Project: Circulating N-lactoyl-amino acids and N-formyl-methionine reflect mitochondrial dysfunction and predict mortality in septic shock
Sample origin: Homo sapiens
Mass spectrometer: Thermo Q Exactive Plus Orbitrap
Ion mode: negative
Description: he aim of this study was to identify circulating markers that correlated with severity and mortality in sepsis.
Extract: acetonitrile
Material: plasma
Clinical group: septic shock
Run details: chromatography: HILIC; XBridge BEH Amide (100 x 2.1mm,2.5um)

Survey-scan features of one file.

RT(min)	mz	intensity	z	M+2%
1.45	126.905	9.8e7	-	-
1.45	199.170	3.7e7	-	-
1.45	215.838	2.0e7	1	44
1.45	230.013	2.0e7	1	4
1.45	316.739	1.4e7	-	-
1.45	318.737	5.7e6	-	-
1.45	101.061	4.6e6	1	-
1.45	269.212	3.3e6	-	-
1.45	185.155	2.0e6	-	-
1.45	293.213	2.0e6	-	-
1.45	312.823	1.4e6	-	-
1.45	304.771	1.4e6	-	-
1.45	306.769	1.3e6	-	-
1.47	195.139	6.9e6	1	-
1.47	291.125	3.8e6	2	-
1.47	583.257	3.1e6	1	-
1.47	267.197	1.6e6	1	-
1.47	224.062	1.5e6	2	-
1.49	171.139	2.3e7	1	-
1.49	205.124	1.9e7	1	-
1.49	159.118	1.2e7	1	-
1.49	476.248	5.1e6	1	3
1.49	115.040	3.9e6	1	-
1.49	271.228	3.6e6	1	-
1.49	243.197	1.4e6	1	-
1.49	452.314	1.4e6	1	-
1.49	483.194	1.3e6	1	36
1.49	421.224	1.2e6	1	-
1.49	480.279	1.0e6	-	-
1.51	293.176	1.1e7	1	2
1.51	183.139	1.1e7	1	-
1.51	137.024	7.6e6	1	-
1.51	241.181	6.7e6	1	-
1.51	423.173	5.4e6	1	32
1.51	376.188	4.7e6	1	3
1.51	193.123	4.0e6	1	-
1.51	482.295	1.9e6	1	-
1.51	342.204	1.9e6	1	-
1.51	368.219	1.8e6	1	-
1.51	426.298	1.5e6	1	-
